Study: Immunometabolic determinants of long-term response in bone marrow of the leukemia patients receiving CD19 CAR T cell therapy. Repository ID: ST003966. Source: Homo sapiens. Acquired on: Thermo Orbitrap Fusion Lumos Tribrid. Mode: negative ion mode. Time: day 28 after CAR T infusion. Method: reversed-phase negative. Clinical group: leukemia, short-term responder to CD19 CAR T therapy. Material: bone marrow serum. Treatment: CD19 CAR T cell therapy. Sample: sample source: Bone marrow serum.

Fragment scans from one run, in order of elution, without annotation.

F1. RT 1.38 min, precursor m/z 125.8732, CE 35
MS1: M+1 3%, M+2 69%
strong (>30%): 125.8725 82.0293 41.9982
medium (5-30%): 82.8951 85.9514

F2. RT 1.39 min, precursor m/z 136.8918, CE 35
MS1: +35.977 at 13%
strong (>30%): 44.9977
medium (5-30%): 136.8911 99.9252
weak (<5%): 93.0341 93.0453 78.9586

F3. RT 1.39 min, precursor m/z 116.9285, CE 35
strong (>30%): 99.9252 116.9279
weak (<5%): 73.0290

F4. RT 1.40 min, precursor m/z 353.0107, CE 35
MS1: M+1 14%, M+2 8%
strong (>30%): 265.0303 114.9511 309.0204
medium (5-30%): 237.0356 183.9725 211.9675 353.0100 156.9616 138.9510 167.9777 165.9619 96.9406 191.9776 193.9933 221.0403 219.9726 150.0033 236.9989 150.9509 165.9983 116.9280 123.9512 250.0068
weak (<5%): 223.0194 219.0250 92.9276 178.9700 98.9564 177.9621 153.0299 139.9830 212.0039 193.0095 165.0146 162.8387 173.9670

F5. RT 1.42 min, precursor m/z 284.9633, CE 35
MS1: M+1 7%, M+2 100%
strong (>30%): 125.8725
medium (5-30%): 160.8413
weak (<5%): 92.9276 116.9281 123.8774 87.0084 127.8694 262.3226 64.9656 283.2932 244.2418 109.9727

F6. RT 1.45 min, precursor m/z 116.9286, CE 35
strong (>30%): 99.9252 116.9279
medium (5-30%): 74.0243
weak (<5%): 73.0290

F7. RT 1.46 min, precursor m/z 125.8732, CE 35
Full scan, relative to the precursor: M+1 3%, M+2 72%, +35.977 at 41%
strong (>30%): 82.0294 125.8727 57.9753 41.9982
medium (5-30%): 74.0592 92.0996

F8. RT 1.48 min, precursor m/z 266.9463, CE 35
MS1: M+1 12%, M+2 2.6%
strong (>30%): 121.9989 165.0046
medium (5-30%): 109.9333 125.9282 133.9445 98.9553 248.9348 166.0124 123.0068
weak (<5%): 152.9390 149.9393 98.9637 117.9496 96.9595 161.9395 204.9452

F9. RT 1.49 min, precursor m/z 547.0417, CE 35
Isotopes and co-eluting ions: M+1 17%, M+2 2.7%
strong (>30%): 167.0202
medium (5-30%): 357.0298
weak (<5%): 124.0145 253.9898 379.0111

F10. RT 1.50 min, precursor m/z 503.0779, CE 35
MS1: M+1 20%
strong (>30%): 167.0202
weak (<5%): 262.9641 124.0146 334.9852 168.0237 96.0197

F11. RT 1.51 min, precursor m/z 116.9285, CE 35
strong (>30%): 99.9252 116.9279
weak (<5%): 73.0290 74.0243

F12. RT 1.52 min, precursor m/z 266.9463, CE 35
strong (>30%): 89.0239 152.9666
medium (5-30%): 168.9614 114.9510 224.9874 180.9978 140.9666 166.9821 194.9769
weak (<5%): 122.9561 196.9926 136.9716 96.9405 150.9873 168.9978 148.9716 142.9823 178.9821 125.8727 201.0376 240.9821 59.0135 121.9992 138.9874 196.9565 124.9717

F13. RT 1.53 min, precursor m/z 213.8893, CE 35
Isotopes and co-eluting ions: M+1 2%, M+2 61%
strong (>30%): 125.8725

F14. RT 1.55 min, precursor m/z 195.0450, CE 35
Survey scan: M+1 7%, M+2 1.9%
strong (>30%): 89.0208 113.0207 114.0270 88.0478 88.0146 112.0145 60.0530
medium (5-30%): 160.8414 89.0541 61.0593 87.0416 90.0271 42.0091 59.0467 44.0248 68.0248 45.0311
weak (<5%): 41.0028 69.0311 132.0374 195.0441 67.0185 87.0083 61.0260 111.0082 70.0373 41.0361 131.0312 112.9558 60.0197 133.0439

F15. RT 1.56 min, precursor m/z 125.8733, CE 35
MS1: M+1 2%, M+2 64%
strong (>30%): 125.8724 41.9981 43.0199 84.0240 60.9750 67.0505 47.0409

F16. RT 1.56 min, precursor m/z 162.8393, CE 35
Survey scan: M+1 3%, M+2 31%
strong (>30%): 44.9977 162.8384 118.9918 118.9178 134.9132
medium (5-30%): 42.0415 138.0404 49.0404 43.0185 48.9006

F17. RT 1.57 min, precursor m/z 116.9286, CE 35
strong (>30%): 99.9252 116.9279
weak (<5%): 73.0290

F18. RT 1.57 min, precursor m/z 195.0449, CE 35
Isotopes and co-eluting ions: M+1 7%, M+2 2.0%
strong (>30%): 114.0241 90.0242 89.0208 115.0303 89.0512 113.0178 88.0145 89.0179 88.0478
medium (5-30%): 160.8412 60.0530 90.0574 61.0592 62.0626 61.0563 91.0305 89.0543 88.0450 90.0273 113.0210 87.0416 112.9556 112.0144 42.0091 44.0248 60.0500 59.0467 45.0311 41.0028 69.0283 70.0344
weak (<5%): 68.0248 45.0282 114.9510 87.0083 43.0125

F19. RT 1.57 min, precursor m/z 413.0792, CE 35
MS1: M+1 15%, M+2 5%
strong (>30%): 195.0439 113.0207 114.0270
medium (5-30%): 112.0145 89.0208 88.0478 88.0146
weak (<5%): 132.0375 89.0541 87.0416 90.0271 196.0479 177.0335 133.0437 60.0530 176.0272 131.0313 61.0593

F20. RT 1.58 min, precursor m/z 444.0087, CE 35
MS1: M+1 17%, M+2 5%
strong (>30%): 159.9759 178.0529 133.9967 203.9654 266.0321
medium (5-30%): 204.9733 292.0117 176.0373 222.0426 160.9837 149.9915 187.9707 194.0479 127.9196 204.0319 143.9476 221.9762 160.0425 131.9810
weak (<5%): 206.0145 193.9811 89.9404 177.9862 148.9838 203.0259 148.0424 310.0224 232.9681 265.9657 165.9863 168.0020 221.0366 337.9843 248.0218 220.0266 205.0067

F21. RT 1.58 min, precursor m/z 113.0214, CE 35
strong (>30%): 68.9953 44.9977
weak (<5%): 113.0207

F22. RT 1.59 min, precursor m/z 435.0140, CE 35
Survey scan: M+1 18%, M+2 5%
strong (>30%): 195.0439 113.0207 114.0270
medium (5-30%): 256.9710 241.0095 89.0208 168.9583 213.0145 112.0144 328.9889 212.9813 197.0197 169.0249 196.9865 168.9915 88.0478 185.0198 169.9646 184.9865 284.9992 88.0145
weak (<5%): 229.0427 155.9508 187.0353 142.9791 257.0377 156.9586 132.0374 90.0271 89.0541 222.0065 223.0130 239.0078 417.0024 213.0479 87.0415

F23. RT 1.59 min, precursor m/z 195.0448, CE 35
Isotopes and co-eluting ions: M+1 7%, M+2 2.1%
strong (>30%): 112.9557 115.0250 89.0209 88.0478 113.0206 91.0250 162.8386 114.9511 114.0270 88.0145 96.9608 60.0530 112.0147 116.0313
medium (5-30%): 89.0542 114.0188 61.0593 168.9615 140.9506 90.0272 90.0190 90.0524 116.9280 59.0468 90.0244 113.9550 75.0064 137.9630 44.9978 124.9167 127.1573 96.9407 42.0091 64.9313

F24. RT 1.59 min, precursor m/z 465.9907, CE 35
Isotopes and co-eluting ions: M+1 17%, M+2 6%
strong (>30%): 221.0348
medium (5-30%): 159.9759 288.0142 332.0040 176.9785 221.9761 133.9967 177.0450 204.9733 261.9682
weak (<5%): 160.9837 177.9863 160.9504 195.0441 267.9911 222.0375 195.0557 375.9940 205.0063 203.9653 177.9531 272.0193 149.9915 243.9578 311.9804 262.9747 265.0238 199.9685 222.9832 244.0256 220.0287 248.9629 333.0102 132.9888 244.9657 249.9713

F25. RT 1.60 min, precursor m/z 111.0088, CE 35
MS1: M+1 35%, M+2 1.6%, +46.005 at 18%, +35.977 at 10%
strong (>30%): 41.0028 67.0185 111.0082
medium (5-30%): 41.9981 43.0186 82.0091 41.9950 54.9399

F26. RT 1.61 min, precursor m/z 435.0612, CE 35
strong (>30%): 195.0439 113.0207 256.9710 241.0095 114.0270
medium (5-30%): 168.9583 213.0145 89.0208 212.9813 328.9890 112.0145 169.0249 197.0197 196.9864 185.0198 168.9915 88.0478 169.9646 284.9988 184.9865 155.9508 257.0377 156.9586 88.0145 170.0029 229.0428 142.9791
weak (<5%): 187.0354 129.9716 132.0376 89.0541 200.9483 90.0271 301.0274 223.0129 213.0477

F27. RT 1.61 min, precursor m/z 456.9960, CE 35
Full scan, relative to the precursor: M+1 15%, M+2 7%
strong (>30%): 212.9818 168.9585 256.9714 295.0149
medium (5-30%): 168.9919 184.9866 208.9509 89.0209 185.9928 243.9887 323.0096 142.9792 244.9948 278.9531 252.9738 279.0196 114.0270 239.0085 195.0444 113.0207 235.0109 456.9955 257.9767 351.0182 262.9929 296.9640 223.0135 269.0017 278.9855 207.9448 222.0071 322.0031 150.9951 223.9731 241.0099
weak (<5%): 169.9649

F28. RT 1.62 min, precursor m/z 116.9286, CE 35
strong (>30%): 99.9252 116.9279
weak (<5%): 73.0290

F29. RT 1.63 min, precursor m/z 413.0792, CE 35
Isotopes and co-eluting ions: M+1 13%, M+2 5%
strong (>30%): 195.0439 113.0207 114.0269
medium (5-30%): 112.0145 89.0208 88.0478 88.0145
weak (<5%): 132.0374 89.0541 87.0416 90.0270 196.0478 177.0333 133.0437 111.0081 60.0529 176.0271 131.0311 61.0592 194.0375

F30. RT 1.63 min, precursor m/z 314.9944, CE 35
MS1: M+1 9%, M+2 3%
strong (>30%): 113.0207 195.0439 114.0270 89.0208 112.0144 88.0478
medium (5-30%): 147.9376 88.0146 89.0541 87.0417 96.9594 60.0531 90.0271 132.0377 125.8727
weak (<5%): 61.0593 105.9273 158.8924 150.8839 241.1870 104.9932 129.0588

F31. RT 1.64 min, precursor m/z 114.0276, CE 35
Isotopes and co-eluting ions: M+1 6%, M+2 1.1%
strong (>30%): 68.9953 69.9986
medium (5-30%): 42.0091 114.0270
weak (<5%): 46.0011 44.9977 42.0424 67.0185 41.0362 68.0249 41.0029 40.0299 97.9309

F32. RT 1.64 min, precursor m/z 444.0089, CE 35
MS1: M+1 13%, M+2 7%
strong (>30%): 159.9759 178.0529 133.9967
medium (5-30%): 266.0323 203.9655 204.9733 160.9837 176.0373 222.0427 292.0114 149.9916 187.9708 127.9196 143.9478 160.0426 206.0145 131.9811 194.0479 221.9761 204.0323 89.9404
weak (<5%): 203.0257 220.0281 177.9861 310.0222 265.9660 104.9278 148.9841 168.0019 165.9865 179.0568 134.0296 115.9862 232.9685 337.9844 427.3252

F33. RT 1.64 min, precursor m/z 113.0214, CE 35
strong (>30%): 68.9953
weak (<5%): 44.9978

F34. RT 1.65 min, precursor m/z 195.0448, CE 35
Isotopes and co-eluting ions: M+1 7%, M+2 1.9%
strong (>30%): 89.0208 113.0207 114.0269 88.0478 88.0145 112.0145
medium (5-30%): 60.0530 89.0541 61.0592 87.0416 90.0271 42.0091 59.0467 68.0248 44.0248 45.0310
weak (<5%): 132.0375 41.0028 195.0439 69.0310 67.0185 87.0083 111.0082 61.0260 160.8414 131.0312 133.0437 41.0361 60.0196

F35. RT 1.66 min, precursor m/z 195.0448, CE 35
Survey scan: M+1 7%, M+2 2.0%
strong (>30%): 128.0346 114.0240 115.0304
medium (5-30%): 90.0242 89.0209 89.0512 88.0145 88.0479 89.0180 61.0563 113.0179 90.0574 60.0530 61.0592 62.0626 160.8416 88.0453 112.9559 90.0274
weak (<5%): 116.9282 91.0305 74.0244 113.0216 112.0148 133.0411 45.0311 59.0468 96.0266 152.1854 122.1634 87.0416 124.8538 114.1379

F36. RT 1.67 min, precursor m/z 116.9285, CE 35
strong (>30%): 99.9252 116.9279
weak (<5%): 73.0290

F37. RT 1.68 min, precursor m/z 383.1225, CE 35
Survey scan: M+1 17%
strong (>30%): 194.9658 112.9850 180.0658 100.9794
medium (5-30%): 68.9953 288.9520 202.0475 163.0393 162.9122
weak (<5%): 119.0496 197.8727 127.8694 107.0497 120.9380 72.0088 93.0341 169.8783 125.8729 116.9281 153.9597 174.9181 375.9076 158.8946 158.0075 375.8582 96.9597 96.9499

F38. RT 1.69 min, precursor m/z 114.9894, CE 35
strong (>30%): 68.9953
medium (5-30%): 97.9308
weak (<5%): 69.9988 71.0134 74.9860 47.0020 85.0260

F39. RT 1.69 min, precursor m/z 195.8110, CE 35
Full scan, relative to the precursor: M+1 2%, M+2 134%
strong (>30%): 89.0208 113.0207 88.0478 114.0270 88.0145 160.8414 112.0145
medium (5-30%): 60.0530 89.0541 61.0592 87.0416 128.0347 90.0271 42.0091 59.0467 44.0248 115.0304 90.0243 45.0310
weak (<5%): 68.0248 41.0028 89.0515 87.0083 69.0310 195.8103 61.0260 67.0186 90.0577 132.0379 43.0185 41.0363 131.0316 70.0373 111.0082 60.0198 42.0425

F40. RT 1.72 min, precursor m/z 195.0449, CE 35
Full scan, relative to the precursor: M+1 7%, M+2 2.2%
strong (>30%): 89.0208 113.0207 114.0270 88.0478 88.0146 112.0145 160.8415
medium (5-30%): 60.0530 89.0541 61.0593 87.0416 90.0271 42.0091 96.9596 44.0248 59.0467 68.0248 45.0310
weak (<5%): 69.0310 41.0028 87.0082 132.0376 67.0185 61.0260 195.0440 111.0083 60.0197 104.9285 70.0373 131.0314 43.0185 40.0299 42.0424
